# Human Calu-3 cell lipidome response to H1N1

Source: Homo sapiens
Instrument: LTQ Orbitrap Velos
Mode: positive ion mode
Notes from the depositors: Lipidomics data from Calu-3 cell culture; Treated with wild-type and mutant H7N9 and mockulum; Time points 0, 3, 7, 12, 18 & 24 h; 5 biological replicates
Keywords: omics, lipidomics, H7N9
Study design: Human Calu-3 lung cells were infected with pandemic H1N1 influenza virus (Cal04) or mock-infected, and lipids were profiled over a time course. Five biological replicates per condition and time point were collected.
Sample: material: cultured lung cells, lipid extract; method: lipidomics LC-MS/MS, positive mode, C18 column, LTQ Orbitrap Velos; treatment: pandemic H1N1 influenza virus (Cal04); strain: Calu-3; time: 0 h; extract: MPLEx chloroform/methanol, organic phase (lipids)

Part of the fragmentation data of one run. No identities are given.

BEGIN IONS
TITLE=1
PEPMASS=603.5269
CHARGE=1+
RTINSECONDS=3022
93.0687 17
95.0844 100
97.1000 40
107.0843 16
109.0999 70
111.1156 14
121.0996 37
123.1153 36
133.0995 8
135.1150 36
137.1306 15
147.1153 7
149.1304 19
151.1458 9
161.1303 7
163.1462 9
165.1618 7
175.1457 6
247.2387 10
263.2336 10
265.2490 21
603.5259 82
END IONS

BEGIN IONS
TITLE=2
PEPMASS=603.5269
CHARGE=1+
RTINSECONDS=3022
135.0479 10
147.1636 7
151.0936 10
163.1569 12
165.1146 7
173.1352 7
189.2200 13
191.2366 8
239.2175 7
245.2320 9
247.3055 30
263.2637 39
265.3312 100
267.3038 16
273.2328 9
291.3090 11
313.2260 8
319.2389 53
321.3492 21
347.3801 12
529.5906 38
547.5552 17
END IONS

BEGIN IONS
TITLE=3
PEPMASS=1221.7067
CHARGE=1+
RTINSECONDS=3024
611.6594 35
1038.6849 46
1129.9794 100
END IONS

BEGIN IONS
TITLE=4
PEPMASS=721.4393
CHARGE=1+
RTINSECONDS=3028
184.0229 100
185.0568 9
451.3835 3
536.4355 7
647.6517 3
663.6682 7
703.6063 5
704.4960 7
705.4556 4
END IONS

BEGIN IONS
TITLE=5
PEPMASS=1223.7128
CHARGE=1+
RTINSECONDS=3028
443.4087 5
499.2746 13
500.3000 38
501.2297 20
516.6299 5
534.5789 24
555.4280 17
556.3405 33
557.3090 13
611.4833 69
612.5286 100
613.4637 29
710.4420 6
858.6245 6
892.7017 5
904.6285 5
1019.0446 7
1020.5701 12
1026.9296 6
1061.8632 5
1073.1532 10
1077.9878 4
END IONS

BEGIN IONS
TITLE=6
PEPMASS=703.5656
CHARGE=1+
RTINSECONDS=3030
184.0649 100
246.1964 5
321.1756 18
499.4205 12
685.4236 20
686.7004 37
END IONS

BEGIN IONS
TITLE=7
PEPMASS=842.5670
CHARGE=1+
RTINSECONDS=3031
184.0709 100
185.0746 9
264.2509 5
360.9003 5
369.1791 19
397.6948 6
397.8755 4
447.9718 5
499.2185 14
584.2361 5
638.1545 5
675.2676 5
731.3391 6
787.3964 8
END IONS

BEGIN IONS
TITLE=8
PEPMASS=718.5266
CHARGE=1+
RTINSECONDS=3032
183.9948 100
185.0317 10
217.1883 3
481.2847 4
482.4783 4
498.3042 4
644.4661 4
674.5570 5
691.3035 4
702.3911 7
END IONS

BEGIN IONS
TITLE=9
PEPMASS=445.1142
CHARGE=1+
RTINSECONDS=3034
147.0634 5
149.0427 45
167.0528 8
223.0602 5
225.0396 14
324.9808 8
341.0131 77
342.9914 3
359.0233 100
388.1130 13
389.1156 7
END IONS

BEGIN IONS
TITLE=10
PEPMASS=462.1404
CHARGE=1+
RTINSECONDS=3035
135.0812 4
149.0428 28
150.0412 6
207.0417 4
225.0388 7
259.8024 4
329.8591 4
341.0126 29
342.0137 86
356.7512 4
359.0229 32
360.0240 100
373.8283 4
374.9456 5
430.0842 26
442.0466 5
END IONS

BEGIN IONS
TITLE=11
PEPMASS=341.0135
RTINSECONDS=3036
285.2964 5
324.9593 100
326.0421 21
END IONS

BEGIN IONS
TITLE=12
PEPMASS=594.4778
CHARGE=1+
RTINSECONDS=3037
122.9383 7
184.0582 19
261.1907 6
313.2859 9
323.3533 6
328.2637 10
350.4259 7
352.3539 7
487.5466 7
506.2815 5
517.6000 22
519.5359 7
535.5212 10
536.7297 5
538.3721 5
549.5865 14
550.5571 24
559.6077 6
573.1058 6
576.4258 100
577.3093 16
585.4492 17
END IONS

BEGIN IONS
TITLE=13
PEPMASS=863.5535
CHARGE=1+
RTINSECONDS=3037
184.0922 28
216.1659 14
271.2743 12
397.2576 15
415.4642 22
450.4699 11
477.3576 55
502.4252 42
583.3504 28
607.3918 29
645.7633 27
697.6786 10
751.2020 10
785.6564 14
789.5096 15
807.1946 15
828.7601 62
833.6448 38
844.7915 35
845.8289 100
846.6309 62
847.6979 30
END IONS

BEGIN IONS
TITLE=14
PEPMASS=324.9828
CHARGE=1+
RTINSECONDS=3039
111.1370 4
222.1472 5
227.1434 13
237.1959 5
241.1391 3
250.2651 11
253.0621 6
256.1192 10
265.1422 37
267.1381 11
281.1578 5
283.1111 7
283.8758 5
292.2731 9
296.0408 9
303.2318 6
307.2475 100
308.2460 17
END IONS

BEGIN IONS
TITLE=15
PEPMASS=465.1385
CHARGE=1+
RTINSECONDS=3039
94.9292 4
103.9705 6
128.1476 6
131.8564 4
149.0426 20
150.0419 6
151.0387 10
216.8945 5
228.1093 5
309.9403 5
328.2875 6
341.0001 12
342.0139 19
343.0112 38
344.0112 78
360.0233 20
361.0203 44
362.0214 100
370.1633 6
432.0810 42
443.1426 5
END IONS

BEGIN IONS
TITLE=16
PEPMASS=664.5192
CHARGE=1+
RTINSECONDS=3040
184.1034 100
184.9975 3
365.3202 3
477.3093 11
552.5063 4
553.5704 8
566.9674 6
584.2186 7
604.5217 6
608.5384 12
651.0950 5
END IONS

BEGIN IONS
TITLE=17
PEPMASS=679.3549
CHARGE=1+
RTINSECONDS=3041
184.0706 100
185.0741 10
493.2406 13
495.2556 6
511.2542 4
549.3045 43
551.3251 4
567.3237 4
605.3670 45
661.4301 15
END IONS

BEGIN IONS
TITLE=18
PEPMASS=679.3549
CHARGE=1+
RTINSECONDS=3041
263.1671 9
297.2946 15
311.3033 15
356.4094 11
370.2421 9
395.2146 9
506.2233 7
517.3364 5
522.4214 11
567.1998 19
572.6797 5
605.7031 22
618.7542 10
619.7039 15
620.7990 9
623.3568 100
624.3151 5
634.5771 4
643.5875 26
660.5842 8
661.5071 52
670.5515 6
END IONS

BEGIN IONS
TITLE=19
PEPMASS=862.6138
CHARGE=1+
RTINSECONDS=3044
251.2800 14
433.0033 12
485.5205 10
510.3797 6
520.5664 44
538.6902 18
603.5469 21
623.4465 25
635.3890 17
655.5422 21
678.0822 9
679.0699 10
700.2878 17
708.5862 10
716.4851 23
764.2592 14
775.6516 15
802.8970 11
803.5133 17
806.6469 28
844.7075 100
845.4882 12
END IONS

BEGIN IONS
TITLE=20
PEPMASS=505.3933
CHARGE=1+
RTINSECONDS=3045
165.1856 7
195.0842 8
241.2200 37
251.2758 6
261.2635 9
264.1629 9
265.3114 38
351.3088 8
375.3435 9
391.4375 9
405.9727 14
417.3234 7
418.0219 7
445.2745 8
448.4541 8
449.1557 12
459.2825 11
477.3738 8
487.4923 100
488.3606 61
489.0207 10
497.0491 27
END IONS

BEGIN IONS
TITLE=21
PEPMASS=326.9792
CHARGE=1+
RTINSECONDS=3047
310.9575 1
311.9569 1
326.9802 100
END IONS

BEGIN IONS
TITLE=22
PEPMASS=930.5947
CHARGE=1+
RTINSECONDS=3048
268.9820 6
286.8939 100
485.1941 7
611.6119 5
614.5529 6
618.5689 5
647.3644 7
652.1440 5
670.4761 9
764.4742 6
767.6648 8
803.9264 6
812.8098 5
835.9261 5
871.7330 8
872.8346 6
890.9996 5
895.3556 6
901.5704 5
911.7144 5
912.9646 28
913.8811 10
END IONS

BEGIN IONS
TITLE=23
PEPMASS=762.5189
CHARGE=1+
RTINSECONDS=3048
184.0707 100
185.0742 13
186.0748 5
577.5105 10
END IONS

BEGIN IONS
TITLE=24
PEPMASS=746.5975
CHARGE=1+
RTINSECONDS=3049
183.9971 100
340.3322 10
432.6785 16
462.4152 3
463.3852 5
584.3309 11
624.2882 13
627.5177 7
639.9907 9
662.6198 6
674.7665 8
684.2301 6
686.2592 12
688.7655 6
690.5458 3
703.8588 11
727.7080 28
729.4774 18
733.0205 5
END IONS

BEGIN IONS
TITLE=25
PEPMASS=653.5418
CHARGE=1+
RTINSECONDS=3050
91.0531 35
93.0688 26
95.0844 63
97.1000 21
105.0687 23
107.0842 18
109.0998 38
117.0684 25
119.0841 29
121.0996 22
123.1155 16
129.0680 12
131.0839 39
133.0993 23
135.1150 12
145.0993 22
147.1147 14
159.1144 16
173.1301 11
201.1608 13
367.3155 15
653.5405 100
END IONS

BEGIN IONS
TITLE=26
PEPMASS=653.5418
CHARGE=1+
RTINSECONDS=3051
143.0811 8
175.0839 8
181.0101 9
185.0597 19
201.1112 17
203.1123 15
211.0905 13
213.2024 8
221.1631 11
239.2580 12
249.1651 12
267.2257 15
269.2855 11
285.1807 8
299.2650 8
323.1940 9
341.3774 61
367.3561 100
369.3143 39
385.2492 13
519.5005 9
597.6169 9
END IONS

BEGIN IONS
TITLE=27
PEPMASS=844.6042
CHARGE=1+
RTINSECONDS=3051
252.2657 15
253.2689 8
264.2654 100
265.2688 63
282.2756 14
283.2790 8
491.4951 3
503.4952 5
505.5112 8
520.5021 4
521.5051 10
END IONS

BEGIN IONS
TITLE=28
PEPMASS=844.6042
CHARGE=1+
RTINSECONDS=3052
264.2631 68
265.2567 43
491.5438 6
502.5501 43
503.5502 90
504.5657 8
505.5887 17
520.5773 44
521.5615 100
683.6171 12
END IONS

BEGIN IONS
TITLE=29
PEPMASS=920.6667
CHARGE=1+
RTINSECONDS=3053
252.2647 7
264.2648 100
282.2752 14
490.4921 4
502.4907 12
520.5010 39
844.6042 4
END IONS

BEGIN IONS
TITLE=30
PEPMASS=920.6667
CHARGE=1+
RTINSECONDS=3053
520.5319 46
538.5553 18
844.6722 100
845.5017 3
862.5997 50
END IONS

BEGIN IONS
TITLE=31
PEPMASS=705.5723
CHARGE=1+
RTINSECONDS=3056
184.0706 100
185.0741 26
186.0749 11
END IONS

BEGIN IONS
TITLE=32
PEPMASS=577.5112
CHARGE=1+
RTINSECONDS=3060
93.0687 17
95.0844 100
97.1000 38
107.0841 16
109.0998 61
111.0789 3
111.1154 17
121.0996 44
123.1152 27
135.1149 36
137.1305 11
149.1304 14
151.1457 4
153.1252 4
163.1461 6
165.1616 5
247.2389 4
265.2495 8
577.5132 10
END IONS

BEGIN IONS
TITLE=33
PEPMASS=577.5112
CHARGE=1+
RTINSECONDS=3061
123.1613 8
135.0787 13
149.0706 5
151.1299 13
163.1356 4
219.1692 8
237.1865 13
239.2759 42
240.2350 5
247.2629 23
248.2428 8
265.2541 100
267.3072 6
293.2194 4
321.3036 15
337.3757 4
341.3986 5
491.6902 4
503.5706 17
521.5452 8
END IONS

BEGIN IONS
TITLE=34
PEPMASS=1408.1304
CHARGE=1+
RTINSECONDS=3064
703.6615 84
704.6097 100
705.6146 28
717.6989 4
718.6711 4
886.7063 51
887.6934 83
888.6622 26
END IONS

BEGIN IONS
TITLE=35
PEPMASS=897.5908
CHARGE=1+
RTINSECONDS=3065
184.0760 5
283.1109 18
580.1847 5
593.7405 7
599.3617 8
615.9204 8
637.6610 100
639.2072 7
655.8791 17
669.3555 6
712.7285 5
714.7611 5
758.0023 9
809.8920 5
817.6486 7
834.8174 6
837.9955 15
869.8362 10
879.2576 10
879.8679 16
881.2153 8
888.7816 18
END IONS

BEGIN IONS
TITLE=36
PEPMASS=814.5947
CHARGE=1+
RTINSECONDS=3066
183.9868 86
185.0200 10
269.2751 6
510.4692 8
520.6093 10
535.4274 15
542.4296 10
596.2556 8
601.6906 8
607.5820 9
628.0085 10
631.5699 8
633.3101 16
704.5874 10
728.4786 10
738.7031 11
754.6564 19
755.5886 100
773.4404 17
790.2802 7
796.7579 73
797.9789 11
END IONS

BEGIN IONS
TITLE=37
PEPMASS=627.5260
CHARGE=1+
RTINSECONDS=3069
91.0531 34
93.0686 27
95.0844 58
97.1000 21
105.0685 23
107.0843 14
109.0998 29
111.1154 10
117.0684 11
119.0840 36
121.0997 21
123.1152 19
131.0836 13
133.0993 28
135.1153 10
147.1150 11
203.1763 22
264.2650 27
265.2681 23
341.3004 100
395.3098 10
627.5243 30
END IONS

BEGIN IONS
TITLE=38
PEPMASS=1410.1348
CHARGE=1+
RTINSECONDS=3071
98.9830 4
124.9981 9
184.0706 100
185.0744 21
186.0749 12
END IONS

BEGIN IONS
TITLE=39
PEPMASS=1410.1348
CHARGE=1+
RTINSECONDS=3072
687.6523 4
703.6044 29
704.6194 85
705.6675 100
706.6100 75
707.6440 20
720.6959 4
886.8082 7
887.7427 37
888.7112 78
889.7142 66
890.6953 34
END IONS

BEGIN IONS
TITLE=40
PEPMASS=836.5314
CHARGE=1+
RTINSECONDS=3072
91.0528 5
95.0842 5
97.0999 4
109.0994 7
119.0839 5
121.1001 3
131.0832 4
144.0634 4
162.0737 4
184.0706 100
201.1614 3
311.2318 3
341.2995 16
354.2969 4
651.5240 42
653.5334 4
END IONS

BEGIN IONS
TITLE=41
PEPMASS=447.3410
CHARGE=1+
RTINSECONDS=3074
149.0213 100
149.0434 8
184.0722 4
343.0111 17
361.0215 21
END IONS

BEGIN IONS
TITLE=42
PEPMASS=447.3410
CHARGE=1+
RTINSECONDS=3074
184.1389 23
193.1134 6
195.0157 6
247.3062 8
262.9598 6
341.9811 7
352.9988 3
355.0252 8
387.4637 8
405.4608 4
430.4196 27
431.1653 100
437.3656 5
END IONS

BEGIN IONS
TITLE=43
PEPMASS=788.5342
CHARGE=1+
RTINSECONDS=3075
184.0411 36
185.1302 4
603.5648 100
647.5312 21
729.6150 4
770.7209 9
END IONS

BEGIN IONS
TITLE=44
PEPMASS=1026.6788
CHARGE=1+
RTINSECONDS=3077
92.0192 5
107.0917 5
107.9944 5
184.0713 11
235.0588 7
284.2893 16
301.7539 6
347.7902 5
471.5316 6
487.6873 6
522.5161 100
716.9078 7
END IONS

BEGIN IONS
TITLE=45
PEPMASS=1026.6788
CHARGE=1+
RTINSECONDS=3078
308.0051 24
506.7653 23
540.6174 100
541.6420 40
542.3317 21
578.5231 18
592.7377 18
640.3490 16
737.9818 26
739.9398 17
753.6771 27
754.8152 21
766.3862 16
769.4418 20
864.5887 24
872.6993 14
954.2948 13
966.6338 28
985.0480 17
996.8236 29
1008.7704 37
1010.0449 30
END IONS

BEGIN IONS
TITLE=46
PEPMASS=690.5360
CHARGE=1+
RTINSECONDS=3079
184.0353 100
672.5569 4
END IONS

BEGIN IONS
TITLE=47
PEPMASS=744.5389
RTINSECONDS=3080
184.0468 100
401.2652 5
545.5542 3
599.2921 4
608.6329 5
684.4803 53
685.5793 14
725.8113 5
726.6266 4
END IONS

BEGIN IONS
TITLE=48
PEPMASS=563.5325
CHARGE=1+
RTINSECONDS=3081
95.0844 49
97.0999 78
99.1153 8
107.0841 7
109.0998 41
111.1154 54
121.0995 27
123.1153 25
125.1313 9
135.1151 14
136.9462 6
137.1309 14
147.0896 6
149.1309 12
151.1455 6
163.1441 7
247.2389 21
265.2483 34
323.2894 15
325.9097 6
481.3241 6
563.5341 100
END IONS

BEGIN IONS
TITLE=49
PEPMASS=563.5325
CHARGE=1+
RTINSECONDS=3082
113.0669 11
127.0326 16
135.0603 10
155.1983 11
164.9952 12
225.2027 35
265.1272 15
281.1725 100
289.3567 22
307.2972 47
323.3716 24
475.2964 15
487.4011 16
503.2528 25
507.4481 12
519.3885 10
520.5259 10
533.4262 16
544.4401 11
545.4875 60
547.5594 13
554.4647 73
END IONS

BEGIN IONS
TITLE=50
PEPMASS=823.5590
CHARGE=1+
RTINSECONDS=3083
184.0960 26
465.1988 14
496.3691 13
512.6807 9
521.5018 9
522.3156 26
559.3994 10
563.5084 13
578.4309 5
593.4647 9
651.5889 7
663.3745 7
710.7209 8
720.2631 9
725.8479 13
763.6284 31
764.6976 27
767.4563 6
769.0068 17
787.6586 6
805.5437 15
823.5469 100
END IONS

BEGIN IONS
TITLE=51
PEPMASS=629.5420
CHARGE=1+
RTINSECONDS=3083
93.0686 23
95.0843 100
97.0635 13
97.0999 31
107.0840 24
109.0997 62
111.1153 15
119.0840 12
121.0995 47
123.1152 30
133.0993 15
135.1149 38
137.1304 12
147.1146 11
149.1302 17
161.1301 16
163.1458 11
175.1454 11
265.2489 19
273.2540 9
339.2844 67
629.5405 71
END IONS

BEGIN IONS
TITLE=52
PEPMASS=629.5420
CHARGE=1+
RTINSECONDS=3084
265.2764 4
273.2967 11
291.3381 4
321.3871 4
339.2761 100
347.4202 3
END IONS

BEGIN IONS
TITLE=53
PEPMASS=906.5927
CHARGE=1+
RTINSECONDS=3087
329.1148 11
355.1200 15
388.0547 18
429.1797 32
535.3597 12
567.4462 19
655.2805 15
724.4896 20
734.6246 12
740.5991 16
745.9332 13
760.6527 13
803.7814 18
823.4430 11
847.0935 29
847.8308 100
848.5931 99
870.5414 18
885.1929 25
888.8036 14
889.7178 20
890.5603 12
END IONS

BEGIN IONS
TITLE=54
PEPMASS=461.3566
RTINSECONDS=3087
167.2021 16
191.0236 19
289.2263 47
303.3794 61
307.1367 12
321.2894 26
329.3537 19
355.3439 11
361.3293 23
391.3429 12
402.3823 17
403.0449 6
419.2753 21
425.7682 10
433.9325 16
443.4331 100
END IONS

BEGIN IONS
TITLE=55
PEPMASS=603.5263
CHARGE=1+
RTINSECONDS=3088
93.0687 10
95.0844 59
97.0636 5
97.1000 26
107.0841 10
109.0998 42
111.1154 16
121.0995 35
123.1152 19
133.0993 5
135.1149 30
137.1305 8
149.1304 14
151.1462 6
153.1250 5
161.1301 4
163.1459 8
165.1614 5
247.2384 12
265.2488 29
341.3007 27
603.5256 100
END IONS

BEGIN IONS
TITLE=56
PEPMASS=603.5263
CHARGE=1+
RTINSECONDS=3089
135.0811 9
149.1091 7
151.1177 5
163.1653 7
165.0823 3
177.2117 5
179.2209 3
180.9631 4
245.2121 6
247.1840 19
263.2732 3
265.1949 100
313.2903 9
319.1553 4
321.2103 27
339.2343 5
341.2991 98
342.2526 4
511.5529 3
529.5980 31
547.6622 5
END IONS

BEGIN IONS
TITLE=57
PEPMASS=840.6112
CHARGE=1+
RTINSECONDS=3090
183.9898 85
237.9601 36
309.1598 30
447.2874 17
482.3247 17
521.5602 18
530.4771 20
543.4423 19
558.0688 25
566.4929 22
582.4875 23
655.6612 39
670.6726 19
698.3262 37
739.5875 25
742.6632 35
753.8273 18
781.5332 100
795.6019 17
805.9690 27
822.6458 91
823.6860 44
END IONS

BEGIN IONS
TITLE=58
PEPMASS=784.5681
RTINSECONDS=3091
183.9931 100
185.0303 22
186.0006 7
207.9485 12
577.5703 11
599.6494 4
643.6523 4
686.5927 5
697.5902 12
725.5519 10
726.6620 7
728.4408 4
END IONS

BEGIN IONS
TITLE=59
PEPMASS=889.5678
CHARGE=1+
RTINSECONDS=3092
309.1089 21
349.0797 19
629.7069 98
645.5861 23
679.5658 18
683.5599 18
727.5654 28
745.7980 30
767.6315 21
773.9799 19
783.6483 24
785.9000 18
790.6459 18
804.6168 65
817.3354 22
830.7325 16
843.5410 32
844.7208 20
853.7637 20
870.9641 100
871.9773 19
872.6578 39
END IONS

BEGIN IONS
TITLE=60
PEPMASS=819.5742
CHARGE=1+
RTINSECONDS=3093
184.1030 100
451.2621 8
508.5352 9
518.4445 10
521.3905 36
550.6493 8
567.0393 10
572.4850 8
578.6989 7
619.5461 12
631.5345 10
636.4933 23
745.9862 11
759.5327 63
760.6322 39
761.5394 19
777.8253 10
783.0443 22
783.9778 13
787.3987 10
801.7445 28
802.7056 9
END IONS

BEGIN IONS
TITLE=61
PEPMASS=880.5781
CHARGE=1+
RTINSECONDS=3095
184.0624 23
287.1312 8
342.1652 8
361.1631 9
474.0405 5
507.6168 7
597.1395 6
615.4711 6
638.5737 12
695.5863 7
726.6761 7
761.6733 8
764.3857 10
782.7629 8
793.6176 100
794.6117 12
818.8448 10
821.6536 74
836.3625 5
861.8326 10
862.7535 27
866.5614 14
END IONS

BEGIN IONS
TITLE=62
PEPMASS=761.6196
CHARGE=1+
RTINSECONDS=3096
183.9832 100
184.9868 14
576.5736 19
620.5746 4
663.5814 3
703.5101 8
743.7146 6
744.6700 3
END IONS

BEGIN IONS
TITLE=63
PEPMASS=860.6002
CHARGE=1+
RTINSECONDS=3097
183.9637 40
185.1038 15
207.9357 13
258.1132 29
274.0889 13
283.0190 13
497.5035 13
560.7235 17
603.5476 18
652.6630 9
653.7111 22
661.6460 9
674.6565 19
675.7031 100
725.6311 15
759.5693 22
772.6287 15
773.5466 32
801.4064 22
842.7964 42
843.7434 25
852.8702 25
END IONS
